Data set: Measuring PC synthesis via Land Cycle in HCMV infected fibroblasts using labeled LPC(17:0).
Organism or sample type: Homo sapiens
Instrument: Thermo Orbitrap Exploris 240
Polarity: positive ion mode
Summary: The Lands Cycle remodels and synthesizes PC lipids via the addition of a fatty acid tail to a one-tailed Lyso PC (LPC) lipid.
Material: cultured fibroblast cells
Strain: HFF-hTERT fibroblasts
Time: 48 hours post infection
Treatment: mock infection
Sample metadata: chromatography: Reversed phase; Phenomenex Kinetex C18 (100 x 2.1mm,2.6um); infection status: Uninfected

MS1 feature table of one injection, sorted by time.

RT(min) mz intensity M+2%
17.65 725.3662 1.0e5 -
17.66 443.2308 6.2e4 -
17.67 543.4295 5.1e4 -
17.68 359.2048 2.1e5 -
17.68 461.3093 1.0e5 -
17.68 503.4136 5.2e4 -
17.69 783.7268 1.1e5 -
17.69 548.3943 5.8e4 -
17.69 726.3696 5.3e4 -
17.72 484.1555 1.6e5 -
17.73 427.1727 3.5e5 -
17.73 457.1364 1.2e5 -
17.74 453.2248 1.9e5 -
17.74 499.1834 6.0e4 -
17.76 382.1708 1.8e5 -
17.76 512.2643 5.6e4 -
17.78 491.2310 5.5e4 -
17.81 502.3527 4.7e5 -
17.83 535.1525 8.0e4 -
17.87 257.2668 5.8e5 -
17.87 528.4107 1.9e5 -
17.87 443.2985 6.5e4 -
17.87 989.9288 5.1e4 -
17.88 684.6136 2.6e5 -
17.88 657.5856 1.7e5 -
17.88 728.6668 7.4e4 -
17.89 658.4102 5.9e4 -
17.90 221.1172 7.3e4 -
17.90 660.3530 5.1e4 -
17.92 526.2023 7.8e4 -
17.93 405.2103 8.6e4 -
17.93 602.4474 8.3e4 -
17.93 470.2230 7.2e4 -
17.97 422.2174 1.9e5 -
17.97 377.1961 9.8e4 -
17.98 521.3667 2.0e5 -
18.03 401.1839 9.6e4 -
18.08 209.1172 4.7e5 -
18.09 576.4175 6.0e4 -
18.10 349.2949 5.5e4 -
18.10 942.8481 5.4e4 -
18.13 520.3632 5.8e5 -
18.13 568.3633 5.1e5 -
18.13 460.3058 2.8e5 -
18.13 479.3198 2.0e5 -
18.13 548.3582 1.2e5 -
18.13 516.3320 1.1e5 -
18.13 480.3955 5.9e4 -
18.14 467.2621 8.3e4 -
18.18 395.2260 2.8e5 -
18.19 532.3633 8.0e4 -
18.26 488.3370 1.1e5 -
18.27 683.3191 1.5e5 -
18.30 212.2009 8.3e4 -
18.37 454.3740 1.0e5 -
18.37 554.3477 8.9e4 -
18.48 454.2280 5.7e4 -
18.51 478.3164 5.8e5 -
18.51 572.4884 1.5e5 -
18.51 616.4631 1.5e5 -
18.61 628.5511 5.0e5 -
18.61 600.5199 3.7e5 -
18.61 520.4359 2.8e5 -
18.61 377.2153 2.4e5 -
18.61 494.4112 1.9e5 -
18.61 464.3733 1.7e5 -
18.61 506.4204 1.1e5 -
18.61 506.3476 1.0e5 -
18.61 209.2012 9.4e4 -
18.61 214.2165 8.3e4 -
18.61 661.4926 5.7e4 -
18.62 527.3196 7.8e4 -
18.67 450.3578 3.2e5 -
18.86 418.2589 5.8e5 -
18.86 484.2690 5.1e5 -
18.86 464.2643 2.1e5 -
18.86 542.4262 1.9e5 -
18.86 877.8050 1.9e5 21
18.86 484.3844 1.7e5 -
18.86 572.4369 1.7e5 -
18.86 674.5053 1.2e5 -
18.86 704.5161 1.2e5 -
18.86 251.1642 1.1e5 -
18.86 558.4220 1.1e5 -
18.86 396.3321 8.9e4 -
18.86 718.5320 8.0e4 -
18.86 529.4139 7.0e4 -
18.86 585.4835 5.8e4 -
18.86 450.2124 5.5e4 -
18.86 849.7741 5.4e4 -
18.86 702.4001 5.4e4 -
18.90 358.3681 1.1e5 -
18.90 804.5044 5.2e4 -
19.00 684.3225 7.1e4 -
19.00 713.6484 6.2e4 -
19.01 471.2141 2.1e5 -
19.01 210.1206 7.5e4 -
19.02 536.4002 1.1e5 -
19.31 601.5232 1.4e5 -
19.37 498.3999 1.4e5 -
19.37 399.3664 8.3e4 -
19.51 660.4893 1.1e5 -
19.52 531.2717 1.4e5 -
19.52 381.2977 7.9e4 -
19.52 642.3425 6.3e4 -
19.63 357.3184 8.7e4 -
19.65 490.3163 7.3e4 -
19.86 330.3367 5.1e4 -
19.96 658.5888 5.1e4 -
19.99 617.4666 5.5e4 -
20.03 419.2432 1.3e5 -
20.03 573.4918 6.1e4 -
20.04 514.3950 8.7e4 -
20.05 457.1987 5.5e4 -
20.14 570.4575 5.2e4 -
20.16 509.2121 5.3e4 -
20.17 467.1651 1.2e5 -
20.19 551.3558 7.9e4 -
20.20 701.2536 5.4e4 -
20.20 449.1547 5.1e4 -
20.23 353.2662 6.5e4 -
20.24 363.1568 1.2e5 -
20.25 469.2196 2.0e5 -
20.33 630.4788 1.2e5 -
20.33 962.9073 6.6e4 -
20.34 479.3925 2.7e5 -
20.34 439.4622 5.5e4 -
20.34 489.3025 5.2e4 -
20.41 490.2281 2.3e5 -
20.42 274.2740 1.3e5 -
20.66 417.1439 7.9e4 -
20.68 472.4360 7.0e4 -
20.70 587.4558 5.7e4 -
20.79 810.7545 7.2e4 -
20.80 563.4285 4.3e5 -
20.82 592.4629 1.6e5 -
20.82 485.3876 5.2e4 -
20.97 285.1539 5.9e4 -
21.05 420.3448 7.2e4 -
21.17 517.2196 7.4e4 -
21.18 413.2663 7.6e5 -
21.18 483.2717 3.3e5 -
21.19 431.2428 6.5e4 -
21.20 306.2769 9.7e4 -
21.25 423.2139 4.9e5 -
21.25 507.3655 6.9e4 -
21.25 646.4735 5.9e4 -
21.26 441.1891 8.3e4 -
21.37 474.0711 7.7e4 -
21.53 535.3968 2.9e5 -
21.61 521.4394 1.1e5 -
21.70 398.3629 2.6e5 -
21.72 564.4318 1.7e5 -
21.72 424.2175 1.5e5 -
21.72 610.4103 1.5e5 -
21.72 410.3478 7.5e4 -
21.72 413.1933 6.2e4 -
21.72 465.3768 5.2e4 -
21.74 414.2702 2.1e5 -
21.75 532.2751 5.3e4 -
21.79 310.0087 5.5e4 -
21.80 463.2802 5.4e4 -
21.81 748.5417 5.5e4 -
21.83 445.2695 5.9e4 -
21.84 295.9566 8.1e4 -
21.84 446.2903 7.7e4 -
21.85 476.3068 9.8e4 -
21.85 435.3217 9.4e4 -
21.85 415.1520 7.9e4 -
21.86 520.3334 1.3e5 -
21.86 564.3589 1.3e5 -
21.86 441.2975 9.4e4 -
21.87 608.3853 8.2e4 -
21.87 505.1988 5.7e4 -
21.88 445.2334 2.2e5 -
21.88 397.1414 8.3e4 -
21.88 425.1362 5.5e4 -
21.91 760.5854 2.0e5 -
21.91 420.8851 1.0e5 -
21.92 624.8479 1.0e5 -
21.92 488.8727 9.5e4 -
21.92 579.4023 7.5e4 -
21.93 472.9020 7.2e4 -
21.93 607.4340 7.0e4 -
21.93 583.8795 5.4e4 -
21.94 566.8888 3.1e5 -
21.94 497.3819 9.3e4 -
21.94 556.8601 9.0e4 -
21.94 540.8895 8.2e4 -
21.94 515.8916 5.9e4 -
21.95 430.9139 5.2e5 -
21.95 634.8764 2.8e5 -
21.95 838.8388 2.2e5 -
21.95 278.2454 1.4e5 -
21.95 692.8353 1.4e5 -
21.95 828.8101 8.8e4 -
21.95 719.8542 7.3e4 -
21.95 447.9042 6.9e4 -
21.95 744.8519 6.6e4 -
21.95 651.8671 6.6e4 -
21.95 696.8468 6.4e4 -
21.95 974.8135 6.2e4 -
21.95 628.8593 5.4e4 -
21.96 702.8640 3.5e5 -
21.96 770.8514 2.6e5 6
21.96 362.9265 1.6e5 -
21.96 760.8226 1.1e5 -
21.96 906.8253 9.6e4 -
21.96 424.8971 7.7e4 -
21.96 492.8845 6.9e4 -
21.96 676.8647 6.1e4 -
21.96 560.8721 5.5e4 -
21.98 226.9515 4.2e5 -
21.98 498.9014 3.1e5 -
21.99 608.8772 1.1e5 -
21.99 379.1308 8.7e4 -
21.99 787.8415 6.1e4 -
22.00 764.8343 5.2e4 -
22.05 429.2403 6.5e4 -
22.18 790.5601 5.4e4 -
22.55 513.8427 5.6e4 -
22.58 732.5544 2.1e5 -
22.58 786.6014 1.9e5 -
22.58 759.5735 5.3e4 -
22.63 760.5857 4.3e5 -
22.63 788.6167 1.3e5 -
22.63 758.5701 1.3e5 -
22.63 787.6049 1.0e5 -
22.63 734.5705 9.9e4 -
22.63 703.5754 6.1e4 -
22.63 813.6851 5.5e4 -
22.81 760.5856 3.5e5 13
22.81 732.5544 2.1e5 -
22.81 786.6011 1.9e5 -
22.81 758.5700 1.1e5 -
22.81 788.6166 9.3e4 -
22.81 734.5706 7.3e4 -
22.81 703.5756 5.7e4 -
22.89 918.3298 5.5e4 -
23.02 760.5858 1.9e5 -
23.02 732.5541 1.2e5 -
23.02 786.6013 9.9e4 -
23.02 758.5701 7.9e4 -
23.03 350.9826 1.7e5 -
23.52 214.9176 8.1e4 -
23.60 350.8925 1.1e5 -
23.61 418.8800 6.0e4 -
23.80 282.9050 1.2e5 -
26.49 274.2740 1.2e5 -
26.52 484.2690 2.4e5 -
26.52 437.2728 9.6e4 -
26.52 565.3533 5.6e4 -
26.53 464.2642 6.8e4 -
26.53 295.1903 5.6e4 -
26.59 302.3054 5.6e4 -
26.59 327.0781 5.3e4 -
26.60 358.2013 4.6e5 -
26.60 418.2588 3.5e5 -
26.60 704.5157 6.7e4 -
26.60 558.4211 5.6e4 -
26.61 423.2139 2.2e5 -
26.61 209.1172 1.8e5 -
26.61 448.2694 8.4e4 -
26.61 299.0617 8.3e4 -
26.61 574.3162 8.2e4 -
26.62 309.2060 7.1e4 -
26.62 251.1642 6.3e4 -
26.62 720.4106 5.8e4 -
26.63 483.2717 1.5e5 -
26.63 221.1173 9.8e4 -
26.64 419.2622 9.1e4 -
26.64 223.0637 8.9e4 -
26.64 371.1627 7.8e4 -
26.65 478.3163 3.0e5 -
26.65 277.1798 8.8e4 -
26.65 531.2717 8.7e4 -
26.65 848.5158 6.8e4 -
26.65 514.3949 6.7e4 -
26.65 610.4105 5.7e4 -
26.66 572.4368 1.6e5 -
26.66 616.4630 1.3e5 -
26.66 660.4893 1.1e5 -
26.66 550.3527 8.2e4 -
26.66 760.4633 7.4e4 -
26.66 453.2247 6.8e4 -
26.66 804.4890 6.7e4 -
26.66 892.5419 5.5e4 -
26.66 617.8864 5.2e4 -
26.67 466.2588 1.8e5 -
26.67 526.3162 1.6e5 -
26.67 484.3845 1.2e5 -
26.67 674.5049 1.0e5 -
26.67 562.4100 7.2e4 -
26.67 573.8599 5.4e4 -
26.67 639.3977 5.3e4 -
26.67 503.3559 5.1e4 -
26.68 528.4106 1.4e5 -
26.68 414.2634 1.2e5 -
26.68 471.2142 1.0e5 -
26.68 440.3582 9.5e4 -
26.69 595.3714 6.2e4 -
26.69 718.5315 5.7e4 -
26.69 617.3845 5.4e4 -
26.70 573.3582 6.3e4 -
26.70 587.4555 5.9e4 -
26.71 642.3425 7.5e4 -
26.72 630.4787 1.1e5 -
26.72 385.1786 5.1e4 -
26.72 485.3877 5.1e4 -
26.73 542.4261 1.5e5 -
26.73 468.3894 7.7e4 -
26.73 313.1435 5.3e4 -
26.74 586.4523 1.5e5 -
26.74 498.4000 1.4e5 -
26.74 702.3999 8.4e4 -
26.74 396.3320 6.2e4 -
26.75 600.4681 9.3e4 -
26.75 644.4942 7.8e4 -
26.75 762.4579 6.0e4 -
26.79 425.2144 1.2e5 -
26.79 658.5100 1.1e5 -
26.79 702.5361 7.3e4 -
26.79 908.5519 6.8e4 -
26.79 952.5779 6.0e4 -
26.80 358.3680 1.9e5 -
26.80 403.2328 1.5e5 -
26.80 504.3530 1.2e5 -
26.80 556.4417 1.1e5 -
26.80 454.3738 1.0e5 -
26.80 512.4156 9.4e4 -
26.80 410.3477 8.4e4 -
26.80 864.5257 7.2e4 -
26.80 571.4607 6.9e4 -
26.80 820.4993 5.9e4 -
26.80 615.4871 5.9e4 -
26.81 576.4172 7.3e4 -
26.81 519.2608 6.6e4 -
26.81 490.3163 5.8e4 -
26.81 671.5315 5.3e4 -
26.82 475.2973 1.6e5 -
26.84 497.2789 1.0e5 -
26.85 500.3944 3.7e5 -
26.85 526.4313 2.1e5 -
26.85 614.4837 1.4e5 -
26.85 404.2068 1.4e5 -
26.85 584.4731 1.3e5 -
26.85 502.3526 1.2e5 -
26.85 251.0468 1.1e5 -
26.85 430.3891 8.7e4 -
26.85 492.3234 8.5e4 -
26.85 460.3057 6.9e4 -
26.85 349.2948 5.6e4 -
26.85 359.3713 5.5e4 -
26.86 570.4575 2.0e5 -
26.86 482.4051 1.7e5 -
26.86 672.5257 7.1e4 -
26.86 228.2322 5.8e4 -
26.87 628.4993 1.2e5 -
26.87 716.5522 6.5e4 -
26.87 424.3632 5.9e4 -
26.88 396.3473 6.6e4 -
26.88 442.2953 5.6e4 -
26.88 377.3264 5.5e4 -
26.89 438.3789 1.3e5 -
26.93 394.3528 5.9e4 -
26.94 377.2153 1.1e5 -
26.94 279.2487 6.1e4 -
26.95 540.4468 1.5e5 -
26.95 622.5153 1.1e5 -
26.95 420.3321 5.1e4 -
26.98 278.2454 3.2e5 -
26.98 313.2737 1.3e5 -
26.98 331.2843 6.0e4 -
26.98 637.4683 5.2e4 -
26.99 429.0887 6.7e4 -
26.99 408.3684 5.2e4 -
27.00 496.4207 1.3e5 -
27.00 282.2791 8.4e4 -
27.01 372.3472 6.8e4 -
27.02 399.3664 1.2e5 -
27.02 452.3946 8.1e4 -
27.02 628.1949 6.3e4 -
27.05 353.2663 2.0e5 -
27.05 790.5592 6.2e4 -
27.06 398.3629 4.3e5 -
27.06 420.3448 1.1e5 -
27.06 571.4288 7.7e4 -
27.07 380.3524 9.2e4 -
27.13 409.1622 5.8e4 -
27.15 270.2792 5.2e4 -
27.16 568.3633 9.7e4 -
27.16 702.2135 6.3e4 47
27.21 489.2247 2.0e5 -
27.21 483.3467 1.2e5 -
27.22 437.3237 5.2e4 -
27.23 306.2768 2.9e5 -
27.26 341.3050 1.6e5 -
27.26 363.2530 6.3e4 -
27.27 381.2976 3.7e5 -
27.27 363.1568 7.4e4 -
